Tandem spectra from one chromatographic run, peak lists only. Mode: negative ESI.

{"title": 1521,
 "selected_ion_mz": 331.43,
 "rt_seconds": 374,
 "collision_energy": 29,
 "peaks": [[313.36,100],[331.29,25],[314.34,21]]}

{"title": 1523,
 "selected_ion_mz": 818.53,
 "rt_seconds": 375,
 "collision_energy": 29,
 "peaks": [[560.40,100],[561.37,54],[559.42,52],[538.32,52],[537.27,48],[697.57,30],[756.57,29],[539.31,19],[816.67,17],[562.40,14],[671.37,12],[698.53,6],[741.65,5],[540.44,3],[556.44,3],[563.40,2],[742.61,1],[727.91,1]]}

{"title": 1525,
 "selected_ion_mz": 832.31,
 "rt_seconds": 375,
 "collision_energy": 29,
 "peaks": [[699.66,100],[741.72,86],[700.66,53],[742.72,52],[756.57,20],[697.45,19],[671.27,6],[698.45,4],[768.54,2],[709.57,2],[816.74,2],[577.50,2],[770.61,1],[341.42,1],[710.69,1],[508.41,1],[283.26,1]]}

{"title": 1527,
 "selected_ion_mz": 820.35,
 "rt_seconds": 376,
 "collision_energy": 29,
 "peaks": [[697.64,100],[756.60,99],[698.62,57],[757.61,49],[671.49,39],[672.62,21],[741.59,12],[562.47,11],[699.53,11],[561.48,9],[742.60,8],[538.47,6],[539.49,5],[537.49,5],[563.43,4],[758.51,3],[540.39,3],[560.60,2]]}

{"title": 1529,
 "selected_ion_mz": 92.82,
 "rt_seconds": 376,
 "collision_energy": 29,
 "peaks": [[92.84,100],[72.95,1],[60.91,1],[89.98,1],[71.90,1],[88.99,1]]}

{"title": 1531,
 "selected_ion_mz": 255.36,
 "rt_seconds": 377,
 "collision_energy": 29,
 "peaks": [[255.21,100],[237.25,21],[238.38,3],[234.44,3],[210.81,3],[223.06,2],[212.15,2],[179.07,2],[155.12,1],[227.03,1],[196.06,1],[192.93,1]]}

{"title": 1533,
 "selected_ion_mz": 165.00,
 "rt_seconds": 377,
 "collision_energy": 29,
 "peaks": [[120.83,100],[132.87,72],[136.90,48],[92.97,33],[100.81,32],[148.86,23],[147.03,19],[164.92,18],[86.82,17],[73.88,15],[101.90,15],[92.35,15],[135.85,14],[134.01,14],[74.92,14],[99.74,12],[83.70,11],[60.80,9]]}

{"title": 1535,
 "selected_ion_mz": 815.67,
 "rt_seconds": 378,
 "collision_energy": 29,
 "peaks": [[559.31,100],[537.31,60],[560.44,23],[538.43,12],[555.46,4],[577.50,1]]}

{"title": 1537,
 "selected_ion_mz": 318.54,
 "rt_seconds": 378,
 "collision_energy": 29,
 "peaks": [[298.39,100],[318.65,53],[299.24,47],[287.14,32],[251.03,14],[301.40,14],[275.00,12],[247.17,11],[157.03,10],[299.95,10],[295.05,9],[274.03,7],[257.23,6],[260.70,5],[207.21,5],[273.21,5],[297.45,4],[264.76,4]]}

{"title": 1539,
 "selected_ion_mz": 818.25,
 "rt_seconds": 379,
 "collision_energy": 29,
 "peaks": [[697.52,100],[756.56,98],[671.60,35],[560.45,22],[537.32,18],[538.31,17],[561.33,14],[698.50,13],[741.53,12],[559.37,10],[539.47,5],[562.41,5],[670.73,4],[742.60,2],[816.60,1],[555.44,1]]}

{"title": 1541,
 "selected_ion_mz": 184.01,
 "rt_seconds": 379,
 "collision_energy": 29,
 "peaks": [[165.84,100],[164.82,72],[88.85,33],[146.07,30],[120.82,21],[146.88,20],[140.04,18],[120.05,18],[114.92,18],[132.90,18],[123.94,16],[138.91,15],[144.76,15],[89.72,14],[164.11,13],[153.89,12],[152.90,12],[133.84,11]]}

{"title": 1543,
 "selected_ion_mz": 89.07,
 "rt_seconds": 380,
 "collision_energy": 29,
 "peaks": [[88.77,100],[74.92,1]]}

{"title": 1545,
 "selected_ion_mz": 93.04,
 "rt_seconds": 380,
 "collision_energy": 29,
 "peaks": [[92.86,100],[92.00,5]]}

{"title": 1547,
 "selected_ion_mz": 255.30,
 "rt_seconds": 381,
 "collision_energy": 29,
 "peaks": [[255.18,100],[237.30,15],[238.10,8],[236.59,8],[211.13,7],[88.95,4],[221.90,2],[222.84,2],[234.32,2],[248.72,1],[225.00,1],[214.46,1],[247.11,1],[124.78,1],[193.03,1],[242.22,1],[178.35,1],[160.04,1]]}

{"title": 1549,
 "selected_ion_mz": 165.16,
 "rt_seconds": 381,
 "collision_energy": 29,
 "peaks": [[132.89,100],[136.90,83],[92.80,70],[133.86,63],[100.79,51],[120.87,40],[148.93,35],[164.99,30],[101.89,29],[86.78,26],[74.86,25],[135.96,24],[146.90,22],[73.76,22],[99.74,20],[91.86,18],[102.78,17],[83.84,16]]}

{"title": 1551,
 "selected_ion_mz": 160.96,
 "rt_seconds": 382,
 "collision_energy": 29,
 "peaks": [[131.00,100],[116.82,61],[132.97,46],[96.87,38],[88.83,37],[142.96,28],[72.82,27],[84.80,26],[161.04,25],[100.66,23],[114.85,21],[132.34,19],[112.85,18],[99.01,12],[70.87,11],[82.82,10],[58.73,9],[116.06,8]]}

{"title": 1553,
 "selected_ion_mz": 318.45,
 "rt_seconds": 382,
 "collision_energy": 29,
 "peaks": [[299.38,100],[298.26,73],[318.48,40],[301.25,36],[300.55,26],[274.77,25],[294.55,22],[273.13,17],[295.23,16],[286.89,13],[156.98,12],[189.88,11],[164.92,11],[262.67,10],[198.99,8],[149.86,6],[228.59,5],[179.16,5]]}

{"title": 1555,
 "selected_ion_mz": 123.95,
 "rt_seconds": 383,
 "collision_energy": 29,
 "peaks": [[123.75,100],[61.66,97],[79.67,78],[104.96,48],[103.80,31],[91.88,20],[90.71,14],[92.80,11],[105.85,8],[78.99,6],[120.86,2],[95.87,2],[58.99,1],[80.97,1],[97.00,1],[102.85,1]]}

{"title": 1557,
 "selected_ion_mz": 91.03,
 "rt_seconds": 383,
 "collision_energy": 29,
 "peaks": [[90.75,100],[88.87,1],[71.89,1]]}

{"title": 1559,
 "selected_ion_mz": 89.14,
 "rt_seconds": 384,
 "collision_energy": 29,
 "peaks": [[88.68,100],[87.78,5]]}

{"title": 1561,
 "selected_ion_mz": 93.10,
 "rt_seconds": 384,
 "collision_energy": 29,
 "peaks": [[92.74,100],[72.90,1],[61.92,1],[89.97,1]]}

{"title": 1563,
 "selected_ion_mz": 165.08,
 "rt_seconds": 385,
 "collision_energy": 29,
 "peaks": [[136.81,100],[132.89,75],[120.84,60],[92.83,54],[148.92,46],[100.90,43],[101.80,38],[133.89,37],[146.95,35],[164.85,34],[86.89,30],[73.87,23],[135.90,21],[74.75,21],[102.92,20],[99.94,16],[131.76,14],[60.86,13]]}

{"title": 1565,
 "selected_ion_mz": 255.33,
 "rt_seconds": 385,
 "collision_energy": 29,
 "peaks": [[255.26,100],[237.09,98],[210.84,22],[238.46,14],[236.01,13],[228.12,13],[225.41,9],[241.63,9],[230.95,7],[169.70,7],[227.08,7],[224.70,6],[210.06,6],[185.98,6],[155.18,6],[88.94,6],[184.84,5],[122.61,5]]}

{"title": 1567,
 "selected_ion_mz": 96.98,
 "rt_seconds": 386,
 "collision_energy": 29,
 "peaks": [[96.71,100],[52.68,3],[61.00,1]]}

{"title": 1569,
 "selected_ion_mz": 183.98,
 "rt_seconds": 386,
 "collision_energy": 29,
 "peaks": [[165.99,100],[164.93,90],[88.87,44],[139.08,24],[145.86,23],[90.87,22],[120.87,21],[146.76,19],[140.07,19],[68.68,14],[144.85,14],[141.02,14],[153.98,12],[91.81,12],[155.06,10],[119.84,9],[115.90,9],[132.93,9]]}

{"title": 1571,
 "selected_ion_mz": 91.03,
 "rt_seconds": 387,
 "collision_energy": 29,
 "peaks": [[90.83,100],[88.94,1]]}

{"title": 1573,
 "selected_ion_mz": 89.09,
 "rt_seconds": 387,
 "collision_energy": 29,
 "peaks": [[88.74,100],[58.94,1],[74.88,1]]}

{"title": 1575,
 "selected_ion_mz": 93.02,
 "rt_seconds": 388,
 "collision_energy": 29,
 "peaks": [[92.74,100],[72.90,1],[61.94,1],[71.97,1]]}

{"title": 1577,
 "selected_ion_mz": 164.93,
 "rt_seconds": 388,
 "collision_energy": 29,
 "peaks": [[132.95,100],[136.98,87],[148.94,62],[101.83,59],[120.91,55],[136.18,48],[92.95,46],[100.93,41],[146.87,31],[73.83,30],[165.02,28],[99.88,25],[92.23,22],[74.93,21],[86.84,19],[102.93,17],[131.84,14],[135.17,14]]}

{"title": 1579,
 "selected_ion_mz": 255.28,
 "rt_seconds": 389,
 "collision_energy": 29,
 "peaks": [[255.25,100],[237.16,27],[245.91,9],[234.19,9],[235.55,9],[228.78,7],[224.79,7],[128.89,6],[212.15,5],[238.05,5],[207.96,5],[242.00,4],[203.84,3],[91.04,3],[209.10,2],[223.07,2],[162.13,2],[211.13,2]]}

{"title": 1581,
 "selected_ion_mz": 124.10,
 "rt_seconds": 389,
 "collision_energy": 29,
 "peaks": [[61.79,100],[123.84,99],[79.47,87],[104.93,60],[103.87,22],[105.77,18],[92.66,17],[96.84,12],[91.83,12],[60.90,9],[90.60,6],[59.89,4],[80.12,2],[82.80,2]]}

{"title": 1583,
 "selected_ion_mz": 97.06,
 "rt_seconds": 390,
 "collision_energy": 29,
 "peaks": [[96.78,100],[52.77,3]]}

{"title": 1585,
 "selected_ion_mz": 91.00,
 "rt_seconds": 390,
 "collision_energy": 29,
 "peaks": [[90.67,100],[58.92,1],[76.96,1]]}

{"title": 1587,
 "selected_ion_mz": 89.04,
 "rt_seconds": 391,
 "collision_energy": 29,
 "peaks": [[88.70,100],[70.93,1]]}

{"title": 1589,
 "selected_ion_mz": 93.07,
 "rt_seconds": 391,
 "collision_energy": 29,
 "peaks": [[92.70,100],[72.87,1],[74.89,1]]}

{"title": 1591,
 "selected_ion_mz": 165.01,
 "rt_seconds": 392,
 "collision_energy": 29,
 "peaks": [[136.90,100],[132.95,96],[148.85,78],[92.92,50],[101.85,49],[120.93,47],[100.95,46],[136.09,39],[73.84,39],[147.00,30],[134.05,28],[164.94,28],[86.84,27],[74.86,25],[99.86,24],[102.91,19],[120.16,18],[60.76,17]]}

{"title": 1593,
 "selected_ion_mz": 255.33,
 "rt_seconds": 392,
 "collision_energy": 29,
 "peaks": [[255.16,100],[236.99,33],[211.09,6],[235.27,5],[226.94,5],[247.92,5],[234.36,4],[225.85,4],[190.94,4],[224.85,4],[236.08,4],[240.79,4],[212.12,3],[137.93,3],[179.50,3],[229.08,3],[198.98,3],[143.86,2]]}

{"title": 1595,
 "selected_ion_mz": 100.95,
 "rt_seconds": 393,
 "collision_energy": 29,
 "peaks": [[100.79,100],[81.91,1],[82.90,1]]}

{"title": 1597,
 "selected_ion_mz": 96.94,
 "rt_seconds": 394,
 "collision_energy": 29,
 "peaks": [[96.74,100],[52.67,3]]}

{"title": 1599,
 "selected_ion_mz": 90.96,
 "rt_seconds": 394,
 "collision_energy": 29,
 "peaks": [[90.62,100],[71.89,1],[58.95,1],[59.98,1]]}

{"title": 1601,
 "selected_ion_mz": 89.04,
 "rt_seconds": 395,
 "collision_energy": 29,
 "peaks": [[88.84,100],[58.89,1]]}

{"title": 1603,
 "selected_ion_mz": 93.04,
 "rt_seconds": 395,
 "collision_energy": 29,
 "peaks": [[92.72,100],[72.95,1],[61.94,1],[61.07,1]]}

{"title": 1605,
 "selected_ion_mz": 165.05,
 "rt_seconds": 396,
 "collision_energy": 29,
 "peaks": [[137.00,100],[132.94,85],[148.95,74],[92.63,62],[120.96,58],[100.74,53],[101.89,47],[146.93,46],[165.02,41],[73.78,37],[136.08,30],[134.02,29],[74.83,25],[102.85,24],[60.82,23],[86.87,21],[99.74,17],[117.90,16]]}

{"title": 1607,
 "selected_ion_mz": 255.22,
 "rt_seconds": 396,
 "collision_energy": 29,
 "peaks": [[255.29,100],[236.98,21],[209.14,7],[229.40,7],[244.80,7],[238.27,7],[241.55,6],[249.89,4],[236.07,4],[224.24,4],[251.11,3],[231.89,3],[164.88,3],[219.32,3],[227.09,3],[234.51,3],[245.48,2],[212.03,2]]}

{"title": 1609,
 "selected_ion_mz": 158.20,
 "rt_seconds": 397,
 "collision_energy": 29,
 "peaks": [[158.03,100],[111.89,5],[112.86,2],[138.93,2],[96.88,1],[128.88,1],[110.94,1],[114.86,1],[140.92,1]]}

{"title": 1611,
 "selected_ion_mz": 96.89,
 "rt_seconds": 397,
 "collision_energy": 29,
 "peaks": [[96.70,100],[52.74,4]]}

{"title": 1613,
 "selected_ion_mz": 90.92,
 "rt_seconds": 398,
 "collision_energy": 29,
 "peaks": [[90.89,100],[90.00,15]]}

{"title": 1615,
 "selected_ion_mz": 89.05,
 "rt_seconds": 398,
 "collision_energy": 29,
 "peaks": [[88.72,100],[74.89,1]]}

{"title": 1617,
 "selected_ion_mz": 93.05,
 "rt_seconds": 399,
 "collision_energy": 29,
 "peaks": [[92.73,100],[91.68,4]]}

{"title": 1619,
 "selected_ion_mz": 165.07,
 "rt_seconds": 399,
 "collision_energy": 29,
 "peaks": [[136.85,100],[101.84,78],[148.86,78],[132.86,76],[120.80,65],[92.86,63],[100.86,51],[133.80,47],[135.75,39],[86.73,33],[120.04,31],[102.88,29],[99.89,27],[73.71,26],[60.84,25],[164.88,25],[148.24,22],[83.91,21]]}

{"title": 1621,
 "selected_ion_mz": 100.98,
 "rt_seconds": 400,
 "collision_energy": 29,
 "peaks": [[100.87,100],[81.91,1],[72.90,1]]}

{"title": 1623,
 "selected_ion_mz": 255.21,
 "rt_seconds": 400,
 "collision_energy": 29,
 "peaks": [[255.15,100],[247.35,21],[210.93,15],[237.59,11],[236.87,11],[242.88,8],[240.97,7],[234.52,5],[246.02,4],[233.07,3],[195.22,3],[241.94,3],[238.28,3],[229.01,2],[161.11,2],[196.97,2],[128.98,2],[192.84,2]]}

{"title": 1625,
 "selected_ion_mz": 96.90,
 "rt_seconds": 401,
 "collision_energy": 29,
 "peaks": [[96.68,100],[52.68,3]]}

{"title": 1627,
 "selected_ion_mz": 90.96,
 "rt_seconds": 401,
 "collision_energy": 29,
 "peaks": [[90.63,100],[71.02,1]]}

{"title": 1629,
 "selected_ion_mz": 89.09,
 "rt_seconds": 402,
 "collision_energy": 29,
 "peaks": [[88.66,100],[87.96,7]]}

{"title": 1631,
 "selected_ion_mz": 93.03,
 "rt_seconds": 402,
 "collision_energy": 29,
 "peaks": [[92.77,100],[59.90,1]]}

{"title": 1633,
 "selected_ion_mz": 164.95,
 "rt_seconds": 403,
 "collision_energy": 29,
 "peaks": [[148.86,100],[136.81,88],[135.71,77],[120.88,74],[102.04,64],[132.98,54],[92.77,49],[100.86,48],[133.96,44],[164.87,40],[147.00,37],[73.82,33],[74.84,24],[148.05,24],[120.08,22],[114.95,20],[146.05,20],[118.85,19]]}

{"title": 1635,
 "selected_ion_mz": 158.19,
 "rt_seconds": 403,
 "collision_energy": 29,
 "peaks": [[158.04,100],[111.82,7],[112.89,1],[128.74,1],[130.90,1],[114.84,1],[110.95,1],[138.93,1]]}

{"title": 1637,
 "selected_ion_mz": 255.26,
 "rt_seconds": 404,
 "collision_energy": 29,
 "peaks": [[255.40,100],[237.10,21],[242.99,13],[240.93,12],[210.90,11],[241.81,10],[236.02,8],[88.75,7],[223.04,6],[227.16,5],[212.00,5],[224.89,4],[98.84,3],[202.94,3],[224.07,3],[239.06,3],[96.81,3],[192.78,3]]}

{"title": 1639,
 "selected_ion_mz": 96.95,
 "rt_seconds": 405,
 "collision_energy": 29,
 "peaks": [[96.59,100],[52.67,4]]}

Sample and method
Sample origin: Nicotiana tabacum
Sample: strain: White Burley; material: leaf; method: LC-MS negative ion mode, Thermo LTQ
Project: M-CMV infected Nicotiana tabacum
